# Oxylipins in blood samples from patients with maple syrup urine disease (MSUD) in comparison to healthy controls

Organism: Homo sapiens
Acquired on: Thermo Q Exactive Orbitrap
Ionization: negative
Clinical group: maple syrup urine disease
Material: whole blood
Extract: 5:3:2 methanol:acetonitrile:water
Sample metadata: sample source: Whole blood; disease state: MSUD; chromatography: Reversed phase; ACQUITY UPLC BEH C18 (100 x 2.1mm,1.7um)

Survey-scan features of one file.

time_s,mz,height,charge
296,698.425,6.5e4,-
296,310.931,5.9e4,-
296,351.998,5.9e4,1
296,572.337,5.7e4,-
296,587.348,4.9e4,-
296,353.270,4.9e4,-
296,286.934,4.8e4,-
296,411.983,4.7e4,-
296,187.082,4.6e4,-
296,734.425,4.6e4,-
296,568.267,4.2e4,-
297,249.186,2.2e5,1
297,173.030,1.3e5,-
297,311.260,3.8e4,-
297,650.404,2.1e5,1
297,242.943,1.1e5,-
297,202.939,8.6e4,-
297,543.321,7.7e4,-
297,529.282,6.0e4,-
297,434.267,3.8e4,-
297,455.269,2.5e5,1
297,499.295,1.5e5,1
297,483.370,9.4e4,1
297,497.168,7.8e4,-
297,394.175,6.0e4,-
297,614.269,4.6e4,-
297,750.456,3.9e4,-
298,447.064,6.4e4,-
298,281.248,1.2e5,1
298,536.240,5.8e4,-
298,512.234,5.1e4,-
298,616.362,3.0e5,1
298,588.254,2.8e5,1
298,594.342,1.8e5,1
298,778.471,1.3e5,1
298,552.204,1.1e5,1
298,113.070,7.4e4,-
298,656.242,6.2e4,-
299,510.237,1.3e5,-
299,582.237,1.2e5,1
299,550.254,8.5e4,-
299,638.277,8.0e4,-
299,466.362,4.8e4,-
299,669.297,4.2e4,-
299,770.309,4.0e4,-
299,572.231,3.9e4,-
299,702.322,1.9e5,1
299,680.326,8.4e4,1
299,349.206,5.7e4,-
299,491.375,5.6e4,-
299,650.308,4.9e4,-
300,696.305,7.1e4,1
300,624.305,5.7e4,-
300,606.341,5.3e4,-
300,431.316,4.5e4,-
300,243.196,3.9e4,-
300,517.390,2.1e5,1
300,618.309,1.3e5,1
300,682.430,1.3e5,1
300,610.373,1.2e5,1
300,592.362,1.1e5,1
300,299.202,9.7e4,-
300,206.942,5.6e4,-
300,451.307,4.2e4,-
300,568.327,7.0e4,-
300,562.315,4.7e4,-
300,394.273,4.6e4,-
301,666.399,1.7e5,1
301,680.379,6.8e4,-
301,429.286,5.6e4,-
301,646.373,4.5e4,-
301,630.378,4.4e4,-
301,573.300,4.9e4,-
301,403.195,1.7e5,1
301,732.408,8.2e4,1
301,518.250,6.3e4,-
301,356.187,5.1e4,-
302,492.220,1.9e5,2
302,485.212,9.8e4,2
302,506.234,8.8e4,2
302,564.331,8.6e4,1
302,608.357,6.6e4,1
302,383.292,4.3e4,-
303,479.336,8.1e4,1
303,639.280,5.0e4,-
303,164.926,4.1e4,-
303,596.298,3.8e5,1
303,523.364,1.6e5,1
303,584.357,1.4e5,1
303,577.334,9.5e4,-
303,618.378,7.6e4,1
303,690.399,5.2e4,-
303,653.302,5.0e4,-
303,692.415,4.0e4,-
304,521.348,1.4e5,1
304,576.268,8.7e4,-
304,578.219,8.2e4,1
304,669.326,7.7e4,1
304,119.574,4.5e4,-
305,614.269,3.1e5,1
305,576.331,3.0e5,-
305,554.346,3.0e5,1
305,281.248,1.4e5,1
305,536.253,1.1e5,1
305,608.253,9.8e4,1
305,592.275,9.7e4,1
305,578.312,7.1e4,1
305,682.257,6.1e4,-
305,486.299,6.0e4,-
305,562.255,5.3e4,-
305,439.264,4.9e4,-
305,598.250,4.6e4,-
305,676.240,3.8e4,-
305,681.417,2.2e5,1
305,441.359,1.3e5,1
305,505.226,7.1e4,2
305,459.252,6.9e4,-
305,457.354,5.3e4,-
305,504.310,4.7e4,-
305,672.389,4.4e4,-
305,594.305,3.9e4,-
305,594.378,6.3e4,-
306,130.982,7.2e4,-
306,669.297,5.7e4,-
306,509.385,4.7e4,-
306,307.195,3.0e5,1
306,295.228,1.7e5,-
306,257.212,1.5e5,-
306,477.214,7.5e4,2
306,632.332,7.0e4,-
306,464.314,6.9e4,-
306,748.402,6.6e4,1
306,646.335,6.4e4,-
306,596.357,6.3e4,1
306,346.177,5.4e4,-
306,636.389,5.1e4,-
306,592.325,3.0e5,1
306,789.339,2.8e5,1
306,465.359,2.8e5,1
306,622.373,2.6e5,1
306,733.262,9.6e4,1
306,319.264,9.3e4,-
306,519.406,8.4e4,1
306,362.237,8.1e4,-
306,660.351,7.0e4,-
306,648.389,6.9e4,-
306,795.274,6.5e4,1
306,753.227,5.1e4,1
306,638.404,5.0e4,-
306,740.473,4.6e4,-
306,514.307,4.4e4,-
306,294.953,4.4e4,-
306,594.281,4.1e4,-
306,321.244,3.9e4,-
307,544.266,1.6e5,1
307,248.960,1.4e5,-
307,204.940,1.3e5,-
307,293.212,1.3e5,1
307,226.966,1.2e5,-
307,180.972,1.1e5,-
307,200.858,8.8e4,-
307,164.956,7.5e4,-
307,255.197,7.4e4,-
307,160.975,7.3e4,-
307,316.948,7.3e4,-
307,108.995,6.9e4,-
307,520.305,6.9e4,-
307,215.165,4.8e4,-
307,288.937,4.7e4,-
307,487.341,4.4e4,-
307,102.955,4.4e4,-
307,725.324,4.0e4,-
307,435.312,3.9e4,-
307,213.186,1.9e5,1
307,406.273,7.5e4,-
307,620.322,5.9e4,-
307,405.192,4.8e4,-
308,496.305,1.0e5,1
308,594.340,2.9e5,1
308,516.323,1.1e5,1
308,602.347,1.1e5,1
308,477.322,1.1e5,-
308,512.235,6.2e4,-
308,467.375,5.0e4,-
308,525.278,4.7e4,-
308,509.288,4.3e4,-
309,597.305,4.5e5,1
309,466.330,1.7e5,1
309,466.294,1.0e5,1
309,662.328,5.4e4,-
309,426.230,4.3e4,-
309,358.242,3.4e5,1
309,251.202,2.8e5,1
309,561.251,1.3e5,1
309,183.012,1.1e5,-
309,271.228,4.1e5,1
309,407.188,3.7e5,1
309,299.259,8.2e4,-
309,475.175,5.9e4,-
309,506.289,4.4e4,-
